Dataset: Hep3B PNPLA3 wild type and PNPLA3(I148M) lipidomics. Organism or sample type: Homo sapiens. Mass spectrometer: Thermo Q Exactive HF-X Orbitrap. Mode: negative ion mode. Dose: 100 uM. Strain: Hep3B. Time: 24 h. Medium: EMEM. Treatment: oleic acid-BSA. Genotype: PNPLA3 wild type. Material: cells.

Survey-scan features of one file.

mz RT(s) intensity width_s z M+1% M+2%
248.8901 1436 4.3e4 22 - - -
557.5029 1436 4.2e4 69 - - -
857.5709 1436 3.9e4 17 - - -
1030.8755 1436 3.6e4 18 - - -
1018.8399 1436 3.5e4 48 - - -
742.6318 1437 6.3e4 13 - - -
542.4864 1437 4.2e4 116 - - -
471.4040 1438 6.0e4 166 - - -
770.9604 1438 3.5e4 40 - - -
383.3530 1438 5.6e4 113 - - -
639.5939 1439 1.2e5 185 - - -
583.5308 1440 2.6e5 186 - - -
500.4386 1440 1.3e5 185 - - -
1011.8704 1440 1.1e5 159 - - -
248.8862 1441 4.6e4 53 - - -
622.6224 1441 3.9e4 44 - - -
458.3913 1442 3.5e4 36 - - -
455.4104 1443 8.3e4 149 1 33 -
248.9450 1444 5.7e4 45 - - -
227.9815 1444 5.3e4 44 - - -
529.4714 1444 4.3e4 34 - - -
611.5624 1445 1.8e5 162 - - -
249.0308 1445 4.9e4 46 - - -
248.9481 1445 4.8e4 15 - - -
570.5178 1445 3.7e4 85 - - -
743.5952 1446 1.9e5 180 1 57 -
485.4197 1446 1.1e5 164 1 43 -
695.6550 1446 7.8e4 183 - - -
839.6184 1447 1.0e5 69 - - -
757.6462 1447 8.8e4 153 - - -
742.9222 1447 4.6e4 113 - - -
248.8904 1447 4.2e4 9 - - -
825.6321 1447 4.1e4 66 - - -
823.6232 1447 3.8e4 47 - - -
816.6071 1448 4.1e4 94 - - -
815.5621 1452 5.4e4 57 - - -
294.9820 1452 3.8e4 22 - - -
782.6103 1452 3.7e4 19 - - -
743.6326 1453 4.5e4 145 - - -
553.5020 1454 4.1e4 115 - - -
764.6076 1455 4.4e4 44 - - -
465.4310 1455 3.9e4 81 - - -
621.4749 1458 3.8e4 68 - - -
1029.8721 1458 9.4e4 192 - - -
862.5944 1459 3.5e4 27 - - -
681.6148 1460 5.8e4 38 1 39 -
1027.8659 1462 3.0e5 194 - - -
723.6859 1462 6.0e4 63 - - -
629.4430 1462 5.3e4 114 - - -
249.0327 1462 4.6e4 5 - - -
1013.8777 1462 3.8e4 44 - - -
493.4627 1462 3.6e4 67 - - -
242.9944 1462 3.5e4 44 - - -
229.0897 1462 3.5e4 6 - - -
649.5115 1464 6.1e4 57 1 44 -
249.0301 1465 4.3e4 28 - - -
800.6125 1465 4.0e4 18 - - -
699.6067 1465 3.8e4 15 - - -
831.6464 1466 4.2e4 30 - - -
845.5976 1468 6.2e4 37 - - -
214.4302 1470 7.6e4 21 - - -
782.6106 1470 3.5e4 44 - - -
735.5816 1472 3.0e5 163 - - -
793.6290 1472 2.9e5 96 - - -
1044.8556 1472 3.8e4 9 - - -
860.5903 1473 2.4e5 98 - - -
763.6042 1473 1.3e5 98 - - -
738.5826 1473 6.6e4 30 - - -
747.6164 1474 3.4e5 192 - - -
777.6338 1474 1.3e5 96 - - -
696.6581 1474 4.3e4 21 - - -
658.4773 1474 3.5e4 32 - - -
703.5904 1476 5.3e4 104 - - -
1080.8612 1476 3.7e4 19 - - -
861.5920 1477 1.0e5 59 1 32 -
657.4745 1477 7.7e4 99 - - -
720.5898 1477 6.9e4 98 - - -
1008.9007 1477 4.0e4 82 - - -
773.6416 1477 5.2e4 47 - - -
535.4347 1477 3.6e4 13 - - -
762.6007 1480 2.4e5 152 - - -
719.5864 1481 1.4e5 99 - - -
774.6442 1481 3.5e4 52 - - -
235.9305 1481 3.5e4 7 - - -
799.6093 1482 1.2e5 96 - - -
214.4319 1482 6.6e4 30 - - -
761.6040 1482 6.4e4 37 - - -
781.6075 1482 5.5e4 97 - - -
723.6264 1482 4.0e4 127 - - -
717.6112 1483 5.0e4 42 - - -
795.6351 1483 5.0e4 26 - - -
249.0336 1483 4.8e4 18 - - -
599.5073 1484 4.0e4 42 - - -
770.5742 1485 7.5e4 96 - - -
499.4180 1485 3.8e4 26 - - -
541.4641 1485 6.0e4 144 - - -
811.5816 1487 1.1e5 97 - - -
778.6374 1487 6.4e4 30 - - -
1079.8575 1487 4.9e4 23 - - -
685.5056 1489 5.9e4 134 - - -
1142.8447 1489 4.0e4 42 - - -
815.6040 1491 1.6e5 97 - - -
249.0337 1491 3.7e4 12 - - -
769.5700 1492 1.4e5 98 - - -
1097.8592 1492 4.3e4 77 - - -
741.5685 1493 3.5e4 33 - - -
795.5876 1493 5.8e4 58 - - -
812.5851 1493 5.5e4 96 - - -
794.6323 1494 1.6e5 97 - - -
1096.8562 1494 9.2e4 97 - - -
840.6213 1494 6.5e4 127 - - -
1017.8367 1494 5.9e4 54 - - -
557.5028 1494 3.5e4 9 - - -
597.5461 1496 5.5e4 11 - - -
764.6077 1496 3.8e4 22 - - -
482.3355 1497 3.6e4 22 - - -
229.9369 1498 4.9e4 12 - - -
513.4335 1498 4.6e4 19 - - -
753.5757 1498 3.5e4 4 - - -
713.5375 1499 4.7e4 79 - - -
300.9199 1499 3.9e4 13 - - -
245.9833 1500 4.6e4 14 - - -
1141.8425 1500 4.2e4 79 - - -
843.5924 1500 2.6e5 57 1 62 -
236.9299 1501 3.3e5 5 - - -
233.9302 1501 2.4e5 10 - - -
204.9398 1501 2.3e5 6 - - -
238.9317 1501 2.0e5 6 - - -
234.9291 1501 2.0e5 6 - - -
230.9313 1501 1.7e5 5 - - -
202.9391 1501 1.6e5 6 - - -
232.9300 1501 1.4e5 8 - - -
206.9419 1501 1.0e5 5 - - -
203.9405 1501 7.8e4 10 - - -
860.8480 1501 6.8e4 5 - - -
656.8851 1502 3.0e5 5 1 11 -
299.9189 1502 2.3e5 236 - - -
604.8715 1502 2.1e5 5 - - -
672.8592 1502 1.6e5 4 - - -
724.8728 1502 1.6e5 5 - - -
650.8670 1502 1.5e5 5 - - -
740.8470 1502 1.2e5 5 - - -
566.9031 1502 1.2e5 5 1 25 -
634.8906 1502 1.1e5 5 - - -
792.8603 1502 9.4e4 5 - - -
808.8344 1502 9.3e4 4 - - -
718.8546 1502 8.6e4 5 - - -
435.8937 1502 8.1e4 7 - - -
702.8783 1502 7.1e4 5 - - -
666.8416 1502 5.8e4 5 - - -
786.8430 1502 5.4e4 5 - - -
439.8882 1502 4.8e4 5 - - -
876.8216 1502 4.5e4 4 - - -
854.8286 1502 4.1e4 4 - - -
692.8542 1502 4.0e4 5 - - -
229.0899 1502 4.0e4 10 - - -
386.9395 1502 3.8e4 5 - - -
944.8091 1502 3.8e4 4 - - -
260.0356 1502 3.6e4 18 - - -
400.9090 1503 3.4e5 5 - - -
446.9053 1503 2.9e5 5 1 9 -
468.8963 1503 2.8e5 5 - - -
430.9279 1503 2.7e5 5 1 18 13
536.8840 1503 2.5e5 5 - - -
514.8924 1503 2.5e5 5 - - -
582.8798 1503 1.8e5 5 - - -
498.9156 1503 1.7e5 5 1 19 20
367.9063 1503 1.7e5 9 1 16 -
288.1398 1503 1.2e5 10 1 26 -
394.8921 1503 8.7e4 5 - - -
328.9035 1503 8.1e4 5 - - -
530.8663 1503 7.7e4 4 - - -
336.9414 1503 7.7e4 5 - - -
396.8907 1503 7.4e4 5 - - -
462.8793 1503 6.5e4 5 - - -
371.9009 1503 6.4e4 6 - - -
598.8544 1503 5.4e4 5 - - -
628.8737 1503 5.3e4 6 - - -
404.9291 1503 5.3e4 5 - - -
254.9167 1503 5.2e4 5 - - -
472.9161 1503 5.2e4 4 - - -
216.9806 1503 5.1e4 13 - - -
484.8699 1503 4.9e4 4 - - -
552.8577 1503 4.8e4 4 - - -
556.8790 1503 4.6e4 4 - - -
624.8668 1503 4.6e4 5 - - -
620.8452 1503 4.5e4 4 - - -
540.9041 1503 4.1e4 5 - - -
506.9812 1503 4.0e4 12 - - -
488.8914 1503 3.9e4 5 - - -
734.8304 1503 3.8e4 5 - - -
272.9590 1504 1.3e5 5 1 25 24
362.8754 1504 1.0e5 7 1 27 -
260.9160 1504 8.7e4 6 - - -
424.9112 1504 7.6e4 5 - - -
390.8702 1504 6.4e4 8 1 34 -
326.9048 1504 6.2e4 5 - - -
268.9541 1504 6.0e4 6 - - -
492.8984 1504 5.9e4 6 - - -
303.9133 1504 5.6e4 9 - - -
